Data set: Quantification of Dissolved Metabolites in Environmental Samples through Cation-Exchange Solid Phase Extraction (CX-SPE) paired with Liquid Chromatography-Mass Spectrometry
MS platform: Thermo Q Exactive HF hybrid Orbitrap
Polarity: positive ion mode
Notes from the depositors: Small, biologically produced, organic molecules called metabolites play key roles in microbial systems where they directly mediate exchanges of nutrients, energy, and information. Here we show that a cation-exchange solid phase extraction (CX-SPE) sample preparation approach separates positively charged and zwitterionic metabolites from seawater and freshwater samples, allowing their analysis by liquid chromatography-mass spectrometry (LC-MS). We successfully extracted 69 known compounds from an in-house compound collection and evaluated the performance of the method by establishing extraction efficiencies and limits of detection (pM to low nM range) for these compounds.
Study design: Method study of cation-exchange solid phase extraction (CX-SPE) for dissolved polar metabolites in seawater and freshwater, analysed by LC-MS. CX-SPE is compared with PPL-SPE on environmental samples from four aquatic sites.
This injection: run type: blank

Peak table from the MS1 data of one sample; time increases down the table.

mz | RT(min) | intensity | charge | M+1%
396.847 | 14.84 | 3.0e4 | - | -
346.844 | 14.84 | 2.3e4 | - | -
322.826 | 14.84 | 2.2e4 | - | -
420.877 | 14.84 | 2.0e4 | - | -
206.046 | 14.84 | 1.5e4 | - | -
426.802 | 14.86 | 3.3e4 | - | -
300.844 | 14.86 | 3.0e4 | - | -
286.866 | 14.86 | 2.2e4 | - | -
384.221 | 14.86 | 1.5e4 | - | -
404.819 | 14.87 | 1.0e5 | - | -
524.769 | 14.87 | 4.7e4 | - | -
207.109 | 14.89 | 7.6e4 | - | -
304.899 | 14.89 | 6.4e4 | - | -
622.736 | 14.89 | 5.0e4 | - | -
593.925 | 14.89 | 4.7e4 | - | -
424.848 | 14.89 | 3.9e4 | - | -
296.046 | 14.89 | 3.3e4 | - | -
742.686 | 14.89 | 2.8e4 | - | -
504.782 | 14.89 | 2.2e4 | - | -
172.976 | 14.89 | 1.7e4 | - | -
189.114 | 14.89 | 1.6e4 | - | -
544.797 | 14.89 | 1.5e4 | - | -
190.108 | 14.89 | 1.5e4 | - | -
184.949 | 14.90 | 1.2e5 | - | -
251.991 | 14.90 | 2.2e4 | - | -
239.149 | 14.90 | 1.6e4 | - | -
257.128 | 14.90 | 1.6e4 | - | -
165.991 | 14.90 | 1.5e4 | - | -
261.943 | 14.92 | 1.6e4 | - | -
126.970 | 14.94 | 5.8e4 | - | -
162.967 | 14.94 | 2.1e4 | - | -
298.176 | 14.94 | 1.9e4 | - | -
722.510 | 14.94 | 1.9e4 | - | -
138.969 | 14.94 | 1.6e4 | - | -
259.929 | 14.94 | 1.6e4 | - | -
175.038 | 14.94 | 1.5e4 | - | -
216.078 | 14.95 | 6.2e4 | - | -
178.986 | 14.95 | 4.0e4 | - | -
293.098 | 14.95 | 1.7e4 | - | -
602.915 | 14.97 | 6.7e4 | - | -
194.997 | 14.97 | 2.3e4 | - | -
292.015 | 14.97 | 2.0e4 | - | -
489.918 | 14.97 | 2.0e4 | - | -
139.979 | 14.97 | 1.9e4 | - | -
411.261 | 14.97 | 1.8e4 | - | -
148.112 | 14.97 | 1.7e4 | - | -
134.071 | 14.97 | 1.5e4 | - | -
717.909 | 14.98 | 5.5e4 | - | -
235.951 | 14.98 | 5.1e4 | - | -
712.953 | 14.98 | 5.1e4 | - | -
179.010 | 14.98 | 3.9e4 | - | -
230.995 | 14.98 | 3.6e4 | - | -
135.024 | 14.98 | 2.5e4 | - | -
827.946 | 14.98 | 2.3e4 | - | -
218.975 | 14.98 | 1.7e4 | - | -
248.022 | 15.00 | 1.3e5 | - | -
60.067 | 15.00 | 1.1e5 | 1 | 9
367.971 | 15.00 | 7.8e4 | - | -
482.965 | 15.00 | 7.5e4 | - | -
597.959 | 15.00 | 6.8e4 | - | -
290.073 | 15.00 | 6.3e4 | - | -
105.045 | 15.00 | 6.1e4 | - | -
363.016 | 15.00 | 4.7e4 | - | -
478.010 | 15.00 | 4.1e4 | - | -
593.004 | 15.00 | 3.9e4 | - | -
722.864 | 15.00 | 3.8e4 | - | -
189.020 | 15.00 | 3.3e4 | - | -
832.902 | 15.00 | 2.9e4 | - | -
293.058 | 15.00 | 2.2e4 | - | -
209.013 | 15.00 | 2.1e4 | - | -
707.998 | 15.00 | 2.1e4 | - | -
176.140 | 15.00 | 2.0e4 | - | -
260.001 | 15.00 | 2.0e4 | - | -
230.117 | 15.00 | 1.6e4 | - | -
604.911 | 15.00 | 1.5e4 | - | -
120.957 | 15.00 | 1.5e4 | - | -
609.866 | 15.00 | 1.5e4 | - | -
487.921 | 15.02 | 6.9e4 | - | -
323.057 | 15.02 | 5.8e4 | - | -
207.018 | 15.02 | 5.7e4 | - | -
141.983 | 15.02 | 2.4e4 | - | -
180.102 | 15.02 | 1.9e4 | - | -
224.100 | 15.02 | 1.7e4 | - | -
352.260 | 15.02 | 1.6e4 | - | -
232.028 | 15.02 | 1.5e4 | - | -
372.926 | 15.07 | 8.0e4 | - | -
334.118 | 15.07 | 3.5e4 | - | -
153.077 | 15.07 | 1.5e4 | - | -
492.876 | 15.08 | 5.6e4 | - | -
607.870 | 15.08 | 5.3e4 | - | -
449.338 | 15.08 | 3.8e4 | - | -
220.916 | 15.10 | 1.2e5 | - | -
349.118 | 15.10 | 1.1e5 | - | -
194.085 | 15.10 | 8.5e4 | - | -
497.832 | 15.10 | 5.4e4 | - | -
612.826 | 15.10 | 5.3e4 | - | -
252.138 | 15.10 | 5.2e4 | - | -
617.781 | 15.10 | 4.6e4 | - | -
727.819 | 15.10 | 2.8e4 | - | -
732.774 | 15.10 | 2.8e4 | - | -
737.730 | 15.10 | 2.4e4 | - | -
303.914 | 15.10 | 1.8e4 | - | -
502.787 | 15.12 | 1.2e5 | - | -
473.976 | 15.12 | 1.1e5 | 1 | 10
278.862 | 15.12 | 9.6e4 | - | -
240.906 | 15.12 | 8.4e4 | - | -
264.884 | 15.12 | 8.3e4 | - | -
340.866 | 15.12 | 7.4e4 | - | -
377.882 | 15.12 | 7.0e4 | - | -
398.811 | 15.12 | 5.9e4 | - | -
460.815 | 15.12 | 5.2e4 | - | -
158.913 | 15.12 | 5.2e4 | - | -
622.736 | 15.12 | 4.8e4 | - | -
593.925 | 15.12 | 4.6e4 | - | -
144.934 | 15.12 | 4.4e4 | - | -
384.832 | 15.12 | 4.2e4 | - | -
742.685 | 15.12 | 2.8e4 | - | -
518.761 | 15.12 | 2.5e4 | - | -
591.404 | 15.12 | 2.3e4 | - | -
451.994 | 15.12 | 2.1e4 | - | -
713.874 | 15.12 | 2.0e4 | - | -
455.860 | 15.12 | 2.0e4 | - | -
580.764 | 15.12 | 1.9e4 | - | -
355.030 | 15.12 | 1.8e4 | - | -
404.819 | 15.13 | 1.0e5 | - | -
524.769 | 15.13 | 4.8e4 | - | -
390.145 | 15.13 | 4.0e4 | - | -
516.876 | 15.13 | 2.6e4 | - | -
504.782 | 15.13 | 1.9e4 | - | -
356.022 | 15.13 | 1.6e4 | - | -
644.718 | 15.15 | 1.5e4 | - | -
166.916 | 15.16 | 4.7e4 | - | -
396.926 | 15.16 | 4.3e4 | - | -
426.801 | 15.16 | 3.8e4 | - | -
300.844 | 15.16 | 3.1e4 | - | -
322.826 | 15.16 | 2.4e4 | - | -
448.783 | 15.16 | 1.7e4 | - | -
420.793 | 15.16 | 1.5e4 | - | -
306.852 | 15.18 | 1.4e5 | - | -
286.866 | 15.18 | 1.5e4 | - | -
418.907 | 15.18 | 1.5e4 | - | -
222.950 | 15.18 | 1.5e4 | - | -
276.976 | 15.20 | 5.8e4 | - | -
325.897 | 15.20 | 1.8e4 | - | -
118.069 | 15.20 | 1.7e4 | - | -
517.940 | 15.20 | 1.5e4 | - | -
318.002 | 15.21 | 2.3e4 | - | -
205.947 | 15.21 | 2.2e4 | - | -
298.958 | 15.23 | 2.0e4 | - | -
180.895 | 15.25 | 7.5e4 | - | -
346.844 | 15.25 | 3.9e4 | - | -
376.008 | 15.26 | 5.1e4 | - | -
495.958 | 15.28 | 2.0e4 | - | -
412.816 | 15.30 | 1.7e4 | - | -
360.868 | 15.32 | 2.3e4 | - | -
520.837 | 15.33 | 1.6e4 | - | -
222.879 | 15.35 | 3.3e4 | - | -
342.900 | 15.35 | 2.0e4 | - | -
198.124 | 15.35 | 2.0e4 | - | -
498.855 | 15.35 | 1.6e4 | - | -
289.971 | 15.43 | 4.2e4 | - | -
420.878 | 15.43 | 2.2e4 | - | -
311.953 | 15.45 | 1.6e4 | - | -
144.113 | 15.48 | 1.6e4 | - | -
213.094 | 15.50 | 1.5e4 | - | -
96.056 | 15.51 | 5.1e4 | - | -
112.062 | 15.51 | 4.9e4 | - | -
120.056 | 15.51 | 2.7e4 | - | -
156.949 | 15.51 | 1.8e4 | - | -
144.081 | 15.51 | 1.7e4 | - | -
106.066 | 15.51 | 1.5e4 | - | -
181.034 | 15.53 | 9.3e4 | - | -
294.952 | 15.55 | 4.0e4 | - | -
241.971 | 15.55 | 2.9e4 | - | -
97.051 | 15.55 | 2.0e4 | - | -
193.095 | 15.55 | 1.8e4 | - | -
108.045 | 15.61 | 1.8e4 | - | -
262.872 | 15.63 | 2.5e4 | - | -
442.860 | 15.66 | 2.4e4 | - | -
328.844 | 15.68 | 1.7e4 | - | -
113.091 | 15.68 | 1.6e4 | - | -
405.200 | 15.75 | 3.2e4 | - | -
166.975 | 15.76 | 4.8e4 | - | -
256.059 | 15.78 | 4.0e4 | - | -
397.990 | 15.78 | 1.6e4 | - | -
245.079 | 15.80 | 1.9e4 | - | -
286.849 | 15.95 | 1.5e4 | - | -
105.045 | 16.06 | 5.1e4 | - | -
464.842 | 16.18 | 1.5e4 | - | -
130.098 | 16.23 | 2.7e4 | - | -
158.986 | 16.23 | 1.9e4 | - | -
112.062 | 16.26 | 4.2e4 | - | -
70.041 | 16.26 | 1.9e4 | - | -
120.081 | 16.26 | 1.7e4 | - | -
97.051 | 16.28 | 1.9e4 | - | -
106.066 | 16.28 | 1.5e4 | - | -
140.118 | 16.34 | 2.8e4 | - | -
162.907 | 16.46 | 1.5e4 | - | -
401.887 | 16.48 | 2.0e4 | - | -
304.900 | 16.51 | 2.3e4 | - | -
292.036 | 16.63 | 2.0e4 | - | -
396.917 | 16.64 | 3.0e4 | - | -
254.980 | 16.66 | 2.9e4 | - | -
399.891 | 16.66 | 2.1e4 | - | -
100.040 | 16.71 | 1.7e4 | - | -
133.097 | 16.73 | 5.0e4 | - | -
391.961 | 16.73 | 1.7e4 | - | -
244.933 | 16.74 | 3.3e4 | - | -
144.113 | 16.78 | 1.5e4 | - | -
276.962 | 16.79 | 2.6e4 | - | -
172.976 | 16.79 | 1.6e4 | - | -
250.025 | 16.81 | 4.8e4 | - | -
105.045 | 16.81 | 4.7e4 | - | -
232.998 | 16.81 | 2.7e4 | - | -
167.997 | 16.83 | 2.0e4 | - | -
156.919 | 16.86 | 1.5e4 | - | -
382.877 | 16.89 | 3.0e4 | - | -
298.944 | 16.89 | 1.8e4 | - | -
105.045 | 16.91 | 4.7e4 | - | -
112.062 | 16.91 | 3.8e4 | - | -
213.094 | 16.91 | 1.7e4 | - | -
97.051 | 16.91 | 1.7e4 | - | -
70.041 | 16.91 | 1.6e4 | - | -
506.852 | 16.91 | 1.5e4 | - | -
96.056 | 16.93 | 4.4e4 | - | -
474.894 | 16.96 | 1.6e4 | - | -
87.092 | 17.07 | 1.4e5 | - | -
105.045 | 17.07 | 4.2e4 | - | -
321.914 | 17.12 | 1.5e4 | - | -
216.979 | 17.19 | 1.7e4 | - | -
188.948 | 17.21 | 1.5e4 | - | -
230.917 | 17.22 | 5.9e4 | - | -
178.986 | 17.22 | 5.9e4 | - | -
209.013 | 17.22 | 2.6e4 | - | -
181.015 | 17.24 | 1.6e4 | - | -
304.838 | 17.24 | 1.6e4 | - | -
184.889 | 17.27 | 5.9e4 | - | -
162.907 | 17.27 | 2.9e4 | - | -
222.950 | 17.27 | 2.7e4 | - | -
224.882 | 17.27 | 2.4e4 | - | -
290.853 | 17.27 | 1.7e4 | - | -
193.002 | 17.29 | 6.3e4 | - | -
105.045 | 17.31 | 4.2e4 | - | -
139.988 | 17.34 | 8.2e4 | - | -
194.997 | 17.34 | 2.9e4 | - | -
200.968 | 17.34 | 2.9e4 | - | -
207.018 | 17.39 | 6.3e4 | - | -
214.984 | 17.39 | 3.3e4 | - | -
180.982 | 17.39 | 2.5e4 | - | -
210.930 | 17.39 | 2.4e4 | - | -
208.934 | 17.41 | 5.7e4 | - | -
164.971 | 17.41 | 3.2e4 | - | -
344.892 | 17.41 | 3.1e4 | - | -
232.912 | 17.41 | 2.4e4 | - | -
270.909 | 17.41 | 1.9e4 | - | -
442.274 | 17.41 | 1.5e4 | - | -
366.874 | 17.47 | 1.6e4 | - | -
169.002 | 17.49 | 1.8e4 | - | -
87.092 | 17.54 | 1.5e5 | - | -
156.991 | 17.54 | 8.1e4 | - | -
105.045 | 17.54 | 4.0e4 | - | -
141.983 | 17.54 | 3.4e4 | - | -
186.953 | 17.54 | 3.4e4 | - | -
158.986 | 17.54 | 3.2e4 | - | -
165.991 | 17.54 | 1.8e4 | - | -
115.964 | 17.56 | 3.5e4 | - | -
482.837 | 17.61 | 1.5e4 | - | -
96.056 | 17.69 | 4.9e4 | - | -
112.062 | 17.71 | 4.7e4 | - | -
105.045 | 17.71 | 4.6e4 | - | -
146.079 | 17.71 | 1.5e4 | - | -
268.250 | 17.72 | 1.7e4 | - | -
212.075 | 17.76 | 3.2e4 | - | -
97.051 | 17.76 | 1.8e4 | - | -
108.045 | 17.76 | 1.5e4 | - | -
105.045 | 17.92 | 4.2e4 | - | -
212.033 | 17.99 | 7.8e4 | - | -
105.045 | 17.99 | 3.8e4 | - | -
322.910 | 18.07 | 4.7e4 | - | -
266.915 | 18.09 | 3.0e4 | - | -
404.859 | 18.10 | 1.8e4 | - | -
400.888 | 18.14 | 7.6e4 | - | -
422.869 | 18.14 | 3.9e4 | - | -
168.113 | 18.14 | 1.7e4 | - | -
87.092 | 18.24 | 9.7e4 | - | -
105.045 | 18.44 | 3.7e4 | - | -
536.166 | 18.44 | 1.5e4 | - | -
242.955 | 18.49 | 2.7e4 | - | -
264.937 | 18.49 | 1.9e4 | - | -
105.045 | 18.52 | 3.9e4 | - | -
105.045 | 18.64 | 3.6e4 | - | -
250.051 | 18.68 | 3.5e4 | - | -
108.045 | 18.68 | 2.0e4 | - | -
112.062 | 18.70 | 4.3e4 | - | -
120.056 | 18.70 | 2.6e4 | - | -
82.946 | 18.70 | 2.3e4 | - | -
97.051 | 18.70 | 2.2e4 | - | -
107.061 | 18.70 | 2.1e4 | - | -
120.081 | 18.70 | 1.5e4 | - | -
224.100 | 18.73 | 1.5e4 | - | -
105.045 | 18.87 | 3.5e4 | - | -
217.107 | 18.95 | 1.5e4 | - | -
316.970 | 18.97 | 3.8e4 | - | -
338.952 | 18.97 | 2.5e4 | - | -
105.045 | 19.05 | 3.5e4 | - | -
236.998 | 19.12 | 1.7e4 | - | -
120.941 | 19.13 | 1.7e4 | - | -
89.060 | 19.22 | 1.5e4 | - | -
252.025 | 19.25 | 2.9e4 | - | -
216.095 | 19.25 | 1.9e4 | - | -
78.956 | 19.33 | 4.7e4 | - | -
142.948 | 19.38 | 4.2e4 | - | -
105.045 | 19.40 | 3.3e4 | - | -
285.229 | 19.45 | 1.7e4 | - | -
296.053 | 19.46 | 4.8e4 | - | -
105.045 | 19.51 | 3.3e4 | - | -
290.955 | 19.58 | 2.4e4 | - | -
312.937 | 19.61 | 1.5e4 | - | -
105.045 | 19.63 | 3.2e4 | - | -
87.092 | 19.70 | 1.5e5 | - | -
156.991 | 19.70 | 1.3e5 | - | -
115.964 | 19.70 | 6.8e4 | - | -
158.986 | 19.70 | 4.6e4 | - | -
143.118 | 19.70 | 1.5e4 | - | -
536.165 | 19.71 | 1.6e4 | - | -
358.919 | 19.71 | 1.5e4 | - | -
212.075 | 19.74 | 3.5e4 | - | -
500.928 | 19.76 | 1.6e4 | - | -
175.119 | 19.79 | 3.3e4 | - | -
105.045 | 19.79 | 3.3e4 | - | -
456.963 | 19.81 | 5.0e4 | - | -
478.946 | 19.81 | 4.3e4 | - | -
227.175 | 19.81 | 2.2e4 | - | -
114.055 | 19.81 | 1.5e4 | - | -
497.990 | 19.83 | 1.8e4 | - | -
105.045 | 19.93 | 3.1e4 | - | -
218.936 | 19.94 | 3.2e4 | - | -
239.149 | 19.94 | 1.5e4 | - | -
140.959 | 19.96 | 4.3e4 | - | -
300.885 | 20.03 | 3.6e4 | - | -
146.926 | 20.06 | 2.4e4 | - | -
294.874 | 20.06 | 1.8e4 | - | -
286.859 | 20.08 | 2.6e4 | - | -
401.887 | 20.19 | 1.6e4 | - | -
216.095 | 20.19 | 1.6e4 | - | -
80.948 | 20.24 | 6.0e4 | - | -
112.062 | 20.26 | 4.3e4 | - | -
108.045 | 20.26 | 1.5e4 | - | -
213.094 | 20.26 | 1.5e4 | - | -
120.056 | 20.27 | 2.4e4 | - | -
105.045 | 20.29 | 3.0e4 | - | -
239.139 | 20.29 | 1.9e4 | - | -
212.074 | 20.31 | 4.3e4 | - | -
270.885 | 20.32 | 1.2e5 | - | -
310.877 | 20.32 | 9.2e4 | - | -
362.023 | 20.32 | 4.6e4 | - | -
486.865 | 20.32 | 1.8e4 | - | -
398.840 | 20.32 | 1.7e4 | - | -
340.041 | 20.36 | 1.5e4 | - | -
402.883 | 20.37 | 3.6e4 | - | -
129.957 | 20.44 | 4.7e4 | - | -
244.906 | 20.49 | 2.3e4 | - | -
206.909 | 20.49 | 1.5e4 | - | -
186.912 | 20.50 | 5.3e4 | - | -
376.849 | 20.50 | 4.0e4 | - | -
105.045 | 20.54 | 3.1e4 | - | -
326.851 | 20.60 | 1.9e4 | - | -
240.918 | 20.62 | 2.8e4 | - | -
402.016 | 20.62 | 2.3e4 | - | -
278.903 | 20.65 | 3.7e4 | - | -
202.934 | 20.65 | 3.4e4 | - | -
332.869 | 20.65 | 2.2e4 | - | -
548.865 | 20.65 | 1.7e4 | - | -
416.842 | 20.65 | 1.6e4 | - | -
424.864 | 20.69 | 2.2e4 | - | -
126.970 | 20.69 | 1.6e4 | - | -
226.905 | 20.77 | 4.5e4 | - | -
290.884 | 20.77 | 3.2e4 | - | -
464.883 | 20.82 | 2.2e4 | - | -
184.920 | 20.83 | 3.3e4 | - | -
130.958 | 20.85 | 2.8e4 | - | -
356.856 | 20.85 | 1.6e4 | - | -
121.966 | 20.87 | 1.9e4 | - | -
224.100 | 20.92 | 1.6e4 | - | -
328.843 | 20.93 | 2.0e4 | - | -
105.045 | 21.00 | 2.6e4 | - | -
164.930 | 21.02 | 5.7e4 | - | -
366.874 | 21.02 | 1.5e4 | - | -
380.875 | 21.03 | 3.5e4 | - | -
203.956 | 21.03 | 2.3e4 | - | -
113.108 | 21.10 | 7.9e4 | - | -
154.990 | 21.10 | 6.0e4 | - | -
114.103 | 21.10 | 1.6e4 | - | -
105.045 | 21.12 | 2.5e4 | - | -
161.050 | 21.17 | 3.3e4 | - | -
446.846 | 21.20 | 2.3e4 | - | -
120.024 | 21.20 | 1.8e4 | - | -
274.936 | 21.25 | 1.9e4 | - | -
212.936 | 21.25 | 1.9e4 | - | -
143.040 | 21.26 | 7.6e4 | - | -
